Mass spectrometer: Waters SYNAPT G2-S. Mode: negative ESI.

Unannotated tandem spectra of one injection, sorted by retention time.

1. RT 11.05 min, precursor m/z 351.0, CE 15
100.9: I = 11 | 115.9: I = 15 | 116.9: I = 33 | 135.1: I = 5
163.0: I = 7 | 183.0: I = 38 | 195.1: I = 6 | 195.2: I = 6
197.0: I = 17 | 211.0: I = 18 | 213.1: I = 7 | 219.0: I = 6
225.1: I = 23 | 229.1: I = 6 | 239.1: I = 6 | 239.1: I = 5
271.2: I = 34 | 272.2: I = 7 | 282.3: I = 7 | 283.3: I = 6
284.0: I = 6 | 302.3: I = 8 | 333.2: I = 11 | 336.2: I = 5
337.2: I = 6 | 351.2: I = 7 | 351.2: I = 100 | 351.4: I = 7

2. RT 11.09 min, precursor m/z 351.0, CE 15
116.9: I = 11 | 116.9: I = 5 | 154.0: I = 5 | 155.4: I = 6
181.2: I = 4 | 183.0: I = 26 | 184.0: I = 4 | 184.2: I = 4
185.1: I = 6 | 189.1: I = 6 | 197.0: I = 9 | 197.9: I = 5
211.0: I = 6 | 212.1: I = 5 | 225.1: I = 9 | 242.0: I = 5
253.1: I = 10 | 267.1: I = 8 | 271.2: I = 27 | 287.0: I = 4
289.0: I = 6 | 289.0: I = 5 | 293.2: I = 5 | 311.2: I = 6
311.2: I = 5 | 351.2: I = 5 | 351.2: I = 100 | 351.2: I = 5

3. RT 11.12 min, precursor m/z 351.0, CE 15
116.9: I = 39 | 149.5: I = 6 | 155.0: I = 5 | 171.0: I = 5
179.9: I = 8 | 183.0: I = 27 | 184.0: I = 13 | 197.0: I = 9
198.0: I = 6 | 199.0: I = 9 | 199.2: I = 5 | 199.9: I = 5
211.0: I = 32 | 225.1: I = 15 | 239.1: I = 5 | 239.1: I = 18
241.1: I = 6 | 252.2: I = 5 | 253.1: I = 7 | 271.2: I = 8
271.2: I = 5 | 279.1: I = 6 | 307.0: I = 7 | 311.2: I = 16
325.2: I = 5 | 333.2: I = 7 | 351.2: I = 17 | 351.2: I = 100

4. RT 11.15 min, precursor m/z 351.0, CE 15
114.9: I = 4 | 115.9: I = 5 | 116.9: I = 14 | 139.5: I = 4
143.1: I = 7 | 150.8: I = 4 | 165.4: I = 5 | 170.1: I = 5
183.0: I = 37 | 184.0: I = 5 | 197.0: I = 9 | 198.0: I = 5
211.0: I = 8 | 218.1: I = 4 | 223.1: I = 5 | 225.1: I = 5
238.4: I = 4 | 239.1: I = 6 | 267.1: I = 7 | 271.2: I = 13
283.3: I = 4 | 292.4: I = 4 | 311.2: I = 9 | 315.2: I = 5
351.2: I = 10 | 351.2: I = 4 | 351.2: I = 100 | 351.3: I = 4

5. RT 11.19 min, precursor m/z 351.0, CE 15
183.0: I = 21 | 189.1: I = 7 | 194.9: I = 5 | 197.0: I = 14
197.0: I = 11 | 210.0: I = 5 | 211.0: I = 7 | 212.0: I = 6
225.1: I = 8 | 242.2: I = 5 | 242.7: I = 6 | 253.1: I = 5
268.3: I = 8 | 271.2: I = 30 | 271.2: I = 7 | 272.2: I = 6
272.2: I = 5 | 273.0: I = 7 | 283.2: I = 8 | 283.3: I = 5
295.1: I = 8 | 312.0: I = 6 | 332.2: I = 9 | 333.2: I = 13
351.2: I = 5 | 351.2: I = 6 | 351.2: I = 6 | 351.2: I = 100

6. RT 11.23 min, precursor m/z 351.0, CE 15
100.9: I = 5 | 116.9: I = 15 | 119.0: I = 5 | 123.0: I = 7
174.9: I = 4 | 183.0: I = 18 | 189.1: I = 7 | 208.4: I = 6
209.0: I = 5 | 212.1: I = 7 | 212.4: I = 6 | 212.9: I = 4
225.1: I = 6 | 225.2: I = 9 | 233.0: I = 8 | 234.0: I = 4
239.1: I = 6 | 265.1: I = 9 | 265.2: I = 5 | 271.2: I = 12
290.2: I = 6 | 311.2: I = 7 | 315.2: I = 4 | 351.2: I = 6
351.2: I = 7 | 351.2: I = 100 | 351.3: I = 5 | 351.3: I = 7

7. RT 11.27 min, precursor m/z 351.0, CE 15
116.9: I = 5 | 183.0: I = 12 | 197.0: I = 11 | 211.0: I = 13
219.9: I = 3 | 225.1: I = 4 | 225.1: I = 5 | 226.1: I = 4
236.1: I = 4 | 238.8: I = 5 | 239.1: I = 6 | 251.0: I = 5
253.1: I = 9 | 257.4: I = 3 | 271.2: I = 13 | 273.2: I = 3
281.1: I = 4 | 283.3: I = 5 | 289.4: I = 3 | 290.7: I = 3
293.2: I = 5 | 305.1: I = 3 | 309.3: I = 7 | 311.2: I = 6
315.2: I = 3 | 351.2: I = 4 | 351.2: I = 10 | 351.2: I = 100

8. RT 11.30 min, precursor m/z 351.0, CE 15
113.0: I = 9 | 113.1: I = 14 | 114.9: I = 16 | 116.9: I = 20
123.0: I = 9 | 161.0: I = 8 | 166.0: I = 9 | 183.0: I = 8
183.0: I = 63 | 189.1: I = 8 | 190.1: I = 9 | 197.0: I = 30
211.0: I = 36 | 225.1: I = 41 | 226.1: I = 10 | 239.1: I = 16
253.1: I = 11 | 267.0: I = 9 | 271.2: I = 26 | 273.5: I = 10
278.0: I = 8 | 284.3: I = 10 | 316.2: I = 13 | 336.1: I = 12
337.2: I = 15 | 337.2: I = 10 | 351.2: I = 40 | 351.2: I = 100

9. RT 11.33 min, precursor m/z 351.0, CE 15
106.9: I = 6 | 116.9: I = 10 | 154.0: I = 5 | 161.1: I = 7
163.1: I = 9 | 177.0: I = 5 | 183.0: I = 11 | 184.0: I = 5
191.0: I = 7 | 197.0: I = 5 | 197.0: I = 11 | 204.0: I = 10
211.0: I = 13 | 214.1: I = 8 | 218.2: I = 6 | 225.1: I = 6
225.1: I = 13 | 239.1: I = 6 | 239.5: I = 9 | 271.2: I = 8
282.3: I = 6 | 282.5: I = 23 | 286.2: I = 6 | 311.2: I = 6
351.1: I = 6 | 351.2: I = 13 | 351.2: I = 10 | 351.2: I = 100

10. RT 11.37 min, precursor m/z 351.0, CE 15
101.5: I = 5 | 115.9: I = 17 | 116.9: I = 14 | 151.1: I = 7
152.4: I = 19 | 183.0: I = 14 | 183.0: I = 7 | 211.0: I = 16
224.5: I = 4 | 225.1: I = 12 | 226.1: I = 4 | 229.0: I = 8
233.1: I = 9 | 239.1: I = 6 | 283.3: I = 5 | 283.3: I = 12
291.1: I = 6 | 305.8: I = 5 | 309.1: I = 5 | 315.0: I = 6
315.2: I = 11 | 324.2: I = 4 | 333.0: I = 4 | 337.2: I = 7
351.2: I = 4 | 351.2: I = 18 | 351.2: I = 100 | 351.2: I = 5

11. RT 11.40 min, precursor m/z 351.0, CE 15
100.9: I = 10 | 116.9: I = 7 | 154.0: I = 6 | 159.1: I = 6
172.9: I = 8 | 183.0: I = 17 | 189.1: I = 10 | 198.0: I = 8
211.0: I = 11 | 223.0: I = 5 | 225.0: I = 9 | 239.1: I = 13
258.8: I = 6 | 271.2: I = 20 | 272.2: I = 7 | 287.2: I = 6
289.2: I = 7 | 292.1: I = 9 | 298.8: I = 6 | 309.2: I = 13
311.2: I = 7 | 327.0: I = 7 | 334.7: I = 14 | 338.2: I = 13
351.2: I = 10 | 351.2: I = 6 | 351.2: I = 100 | 351.3: I = 7

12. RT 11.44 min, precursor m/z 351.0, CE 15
115.9: I = 5 | 145.9: I = 7 | 170.0: I = 4 | 183.0: I = 13
189.1: I = 5 | 191.1: I = 7 | 197.0: I = 4 | 205.0: I = 4
211.0: I = 4 | 211.0: I = 14 | 212.1: I = 4 | 225.1: I = 14
231.0: I = 5 | 245.5: I = 6 | 261.0: I = 5 | 270.1: I = 5
271.2: I = 4 | 271.2: I = 15 | 274.1: I = 5 | 286.3: I = 6
295.6: I = 6 | 296.6: I = 7 | 297.2: I = 4 | 315.2: I = 5
325.2: I = 5 | 333.2: I = 5 | 351.2: I = 8 | 351.2: I = 100

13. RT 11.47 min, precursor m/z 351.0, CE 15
109.1: I = 6 | 123.0: I = 9 | 125.0: I = 7 | 183.0: I = 13
183.0: I = 18 | 197.0: I = 7 | 198.0: I = 4 | 211.0: I = 5
211.1: I = 4 | 225.1: I = 4 | 225.1: I = 7 | 225.1: I = 6
239.1: I = 10 | 253.1: I = 7 | 271.2: I = 12 | 277.2: I = 5
283.3: I = 7 | 293.0: I = 5 | 295.3: I = 6 | 297.7: I = 5
318.2: I = 4 | 326.0: I = 5 | 333.0: I = 4 | 333.2: I = 17
340.4: I = 6 | 351.2: I = 9 | 351.2: I = 100 | 351.3: I = 5

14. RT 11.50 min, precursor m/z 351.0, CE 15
163.1: I = 3 | 183.0: I = 24 | 184.0: I = 4 | 197.0: I = 4
201.1: I = 4 | 211.0: I = 6 | 212.1: I = 5 | 225.1: I = 4
225.1: I = 7 | 225.1: I = 3 | 226.1: I = 4 | 235.1: I = 3
239.1: I = 9 | 241.2: I = 4 | 258.3: I = 3 | 266.5: I = 4
271.2: I = 6 | 271.2: I = 4 | 272.2: I = 4 | 275.2: I = 4
283.3: I = 5 | 284.2: I = 4 | 293.2: I = 3 | 307.1: I = 6
327.3: I = 4 | 341.7: I = 5 | 351.2: I = 100 | 351.3: I = 3

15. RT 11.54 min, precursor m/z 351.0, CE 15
116.9: I = 11 | 123.0: I = 12 | 144.9: I = 13 | 166.1: I = 6
183.0: I = 10 | 184.0: I = 10 | 187.0: I = 10 | 195.2: I = 9
197.0: I = 12 | 198.0: I = 11 | 208.1: I = 8 | 211.0: I = 8
212.0: I = 7 | 225.1: I = 19 | 227.0: I = 12 | 239.1: I = 8
253.7: I = 19 | 271.1: I = 15 | 271.2: I = 19 | 279.2: I = 10
283.0: I = 8 | 299.4: I = 10 | 304.3: I = 7 | 315.2: I = 7
320.8: I = 6 | 351.2: I = 17 | 351.2: I = 31 | 351.2: I = 100

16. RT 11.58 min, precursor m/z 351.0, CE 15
115.9: I = 4 | 116.9: I = 7 | 130.0: I = 5 | 160.0: I = 5
161.1: I = 5 | 183.0: I = 31 | 200.9: I = 5 | 211.0: I = 6
211.0: I = 11 | 217.2: I = 9 | 217.7: I = 6 | 223.8: I = 5
225.1: I = 10 | 225.1: I = 7 | 227.1: I = 5 | 227.1: I = 6
237.6: I = 4 | 253.1: I = 10 | 271.2: I = 16 | 271.2: I = 6
280.0: I = 4 | 283.3: I = 87 | 284.3: I = 24 | 291.0: I = 4
311.2: I = 6 | 351.2: I = 10 | 351.2: I = 100 | 351.3: I = 22

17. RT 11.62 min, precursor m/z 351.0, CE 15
115.9: I = 6 | 116.9: I = 6 | 183.0: I = 17 | 189.1: I = 4
197.0: I = 5 | 211.0: I = 9 | 227.0: I = 5 | 229.1: I = 5
241.1: I = 5 | 242.2: I = 7 | 271.2: I = 11 | 271.2: I = 9
272.9: I = 6 | 282.3: I = 4 | 283.3: I = 100 | 283.3: I = 53
284.3: I = 42 | 285.3: I = 9 | 351.2: I = 63 | 351.3: I = 52

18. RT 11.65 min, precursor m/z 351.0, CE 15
111.1: I = 6 | 134.3: I = 5 | 157.1: I = 6 | 183.0: I = 15
197.0: I = 8 | 198.0: I = 14 | 200.3: I = 5 | 217.0: I = 10
225.1: I = 21 | 227.0: I = 5 | 235.1: I = 9 | 237.1: I = 7
239.1: I = 10 | 239.1: I = 11 | 248.0: I = 8 | 271.2: I = 26
271.2: I = 5 | 272.2: I = 7 | 283.3: I = 77 | 284.3: I = 19
300.2: I = 7 | 311.2: I = 7 | 319.0: I = 5 | 333.2: I = 6
335.1: I = 8 | 343.2: I = 5 | 351.2: I = 100 | 351.3: I = 40

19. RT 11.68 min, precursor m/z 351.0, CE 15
114.9: I = 10 | 115.9: I = 14 | 175.1: I = 6 | 183.0: I = 24
185.0: I = 7 | 189.1: I = 5 | 197.0: I = 14 | 197.0: I = 6
199.4: I = 10 | 211.0: I = 17 | 211.0: I = 7 | 223.1: I = 6
225.1: I = 16 | 226.1: I = 5 | 251.1: I = 6 | 255.0: I = 5
271.2: I = 33 | 280.1: I = 6 | 283.3: I = 17 | 284.1: I = 6
284.3: I = 11 | 284.3: I = 11 | 335.1: I = 9 | 337.2: I = 5
351.2: I = 10 | 351.2: I = 7 | 351.2: I = 100 | 351.3: I = 22

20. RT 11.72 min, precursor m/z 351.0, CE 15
114.9: I = 7 | 115.9: I = 10 | 127.9: I = 7 | 183.0: I = 9
197.0: I = 21 | 211.0: I = 26 | 212.1: I = 12 | 225.1: I = 32
227.0: I = 10 | 233.1: I = 7 | 234.1: I = 18 | 239.1: I = 8
271.2: I = 7 | 271.2: I = 11 | 272.2: I = 12 | 281.1: I = 10
283.3: I = 38 | 284.3: I = 7 | 294.4: I = 8 | 310.1: I = 7
315.2: I = 9 | 323.9: I = 7 | 335.0: I = 7 | 351.2: I = 19
351.2: I = 22 | 351.2: I = 100 | 351.2: I = 17 | 351.3: I = 7

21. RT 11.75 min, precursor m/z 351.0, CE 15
114.9: I = 7 | 116.9: I = 5 | 183.0: I = 22 | 184.0: I = 13
194.6: I = 5 | 197.0: I = 14 | 197.0: I = 5 | 198.0: I = 6
211.0: I = 15 | 218.0: I = 5 | 225.1: I = 13 | 226.1: I = 5
227.8: I = 5 | 253.5: I = 5 | 270.1: I = 7 | 271.2: I = 29
283.3: I = 20 | 289.3: I = 11 | 305.2: I = 11 | 307.3: I = 5
309.3: I = 5 | 320.8: I = 9 | 333.2: I = 5 | 338.0: I = 5
351.2: I = 5 | 351.2: I = 8 | 351.2: I = 100 | 351.3: I = 5

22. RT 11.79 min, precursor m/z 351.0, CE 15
100.9: I = 7 | 113.0: I = 5 | 115.9: I = 5 | 116.9: I = 12
123.0: I = 5 | 164.9: I = 5 | 183.0: I = 4 | 183.0: I = 8
184.0: I = 6 | 197.0: I = 14 | 198.1: I = 11 | 211.0: I = 19
211.0: I = 7 | 233.5: I = 5 | 253.1: I = 7 | 254.1: I = 5
263.1: I = 6 | 271.2: I = 13 | 283.3: I = 32 | 284.0: I = 6
284.7: I = 7 | 285.3: I = 6 | 318.2: I = 5 | 337.0: I = 5
351.2: I = 14 | 351.2: I = 100 | 351.2: I = 6 | 351.3: I = 15

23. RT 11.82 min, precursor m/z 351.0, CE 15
110.9: I = 5 | 116.9: I = 13 | 123.9: I = 5 | 150.4: I = 8
183.0: I = 26 | 183.9: I = 6 | 185.1: I = 6 | 189.1: I = 7
197.0: I = 5 | 197.0: I = 5 | 198.0: I = 23 | 203.0: I = 4
211.0: I = 17 | 217.0: I = 7 | 231.0: I = 5 | 239.1: I = 8
264.5: I = 4 | 265.1: I = 4 | 271.2: I = 11 | 281.1: I = 5
283.3: I = 12 | 305.0: I = 4 | 333.2: I = 6 | 351.2: I = 6
351.2: I = 8 | 351.2: I = 14 | 351.2: I = 100 | 351.3: I = 5

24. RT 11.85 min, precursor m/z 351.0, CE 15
116.1: I = 9 | 116.9: I = 7 | 124.9: I = 7 | 174.9: I = 8
183.0: I = 7 | 184.0: I = 17 | 189.1: I = 10 | 193.0: I = 6
197.0: I = 17 | 197.4: I = 7 | 210.1: I = 7 | 211.0: I = 24
212.0: I = 6 | 224.2: I = 6 | 225.1: I = 17 | 238.0: I = 6
242.2: I = 9 | 272.6: I = 6 | 283.3: I = 7 | 284.3: I = 8
293.2: I = 13 | 307.3: I = 11 | 311.2: I = 9 | 314.0: I = 9
325.2: I = 11 | 335.2: I = 11 | 351.2: I = 100 | 351.3: I = 8

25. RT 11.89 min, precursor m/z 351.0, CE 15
109.1: I = 5 | 128.0: I = 12 | 154.1: I = 5 | 175.1: I = 6
183.0: I = 21 | 183.0: I = 8 | 184.0: I = 5 | 184.6: I = 5
188.1: I = 7 | 189.1: I = 10 | 189.9: I = 5 | 197.0: I = 11
208.0: I = 10 | 211.0: I = 8 | 212.1: I = 18 | 225.1: I = 20
239.1: I = 8 | 259.1: I = 12 | 263.1: I = 6 | 271.2: I = 6
273.2: I = 6 | 273.2: I = 8 | 283.0: I = 5 | 283.3: I = 26
293.1: I = 8 | 340.7: I = 6 | 351.2: I = 10 | 351.2: I = 100

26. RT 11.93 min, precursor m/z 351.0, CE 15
102.1: I = 8 | 109.0: I = 5 | 116.9: I = 13 | 123.0: I = 4
145.1: I = 10 | 183.0: I = 13 | 198.0: I = 9 | 201.9: I = 4
211.0: I = 7 | 214.4: I = 5 | 225.1: I = 12 | 227.0: I = 5
229.2: I = 6 | 237.0: I = 8 | 239.1: I = 9 | 257.0: I = 7
271.2: I = 11 | 283.3: I = 6 | 289.3: I = 5 | 289.4: I = 6
293.2: I = 5 | 315.2: I = 8 | 324.2: I = 4 | 333.2: I = 6
351.1: I = 6 | 351.2: I = 11 | 351.2: I = 15 | 351.2: I = 100

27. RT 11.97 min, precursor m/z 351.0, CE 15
156.0: I = 9 | 161.0: I = 5 | 179.1: I = 7 | 183.0: I = 32
197.0: I = 5 | 198.0: I = 19 | 203.0: I = 7 | 209.1: I = 5
211.0: I = 5 | 212.1: I = 6 | 221.1: I = 6 | 225.1: I = 6
239.1: I = 24 | 250.1: I = 6 | 255.1: I = 5 | 267.0: I = 14
272.2: I = 5 | 283.2: I = 5 | 283.7: I = 5 | 284.9: I = 9
287.1: I = 5 | 291.2: I = 8 | 294.3: I = 7 | 295.0: I = 5
295.4: I = 7 | 315.2: I = 5 | 351.2: I = 5 | 351.2: I = 100

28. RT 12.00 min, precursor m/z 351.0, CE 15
116.9: I = 23 | 132.0: I = 11 | 142.0: I = 8 | 165.0: I = 12
177.0: I = 14 | 183.0: I = 18 | 183.0: I = 21 | 184.0: I = 12
185.9: I = 11 | 191.1: I = 9 | 197.0: I = 12 | 198.0: I = 22
198.6: I = 11 | 211.0: I = 25 | 211.1: I = 14 | 225.1: I = 18
256.1: I = 22 | 271.2: I = 31 | 271.2: I = 12 | 276.1: I = 8
285.3: I = 12 | 306.1: I = 7 | 312.0: I = 7 | 321.2: I = 7
351.1: I = 15 | 351.2: I = 14 | 351.2: I = 32 | 351.2: I = 100

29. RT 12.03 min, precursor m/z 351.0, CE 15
101.0: I = 9 | 101.9: I = 5 | 145.0: I = 8 | 166.0: I = 5
170.0: I = 6 | 182.0: I = 6 | 183.0: I = 29 | 197.0: I = 7
198.0: I = 10 | 211.0: I = 11 | 225.1: I = 14 | 232.0: I = 7
239.1: I = 7 | 240.1: I = 5 | 253.1: I = 14 | 271.2: I = 20
271.2: I = 10 | 272.2: I = 7 | 284.0: I = 7 | 289.0: I = 9
303.0: I = 9 | 311.3: I = 13 | 317.6: I = 12 | 327.3: I = 6
331.0: I = 6 | 333.2: I = 5 | 351.2: I = 6 | 351.2: I = 100

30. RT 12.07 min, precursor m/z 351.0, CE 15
116.9: I = 3 | 116.9: I = 9 | 123.0: I = 3 | 132.1: I = 4
150.0: I = 3 | 183.0: I = 5 | 200.1: I = 5 | 206.9: I = 6
211.0: I = 9 | 225.1: I = 7 | 227.0: I = 3 | 235.3: I = 3
237.1: I = 4 | 239.0: I = 4 | 239.1: I = 3 | 242.0: I = 4
247.0: I = 8 | 249.0: I = 6 | 255.7: I = 7 | 266.1: I = 9
268.2: I = 4 | 283.2: I = 6 | 284.8: I = 3 | 292.3: I = 3
333.2: I = 8 | 346.4: I = 10 | 351.2: I = 11 | 351.2: I = 100
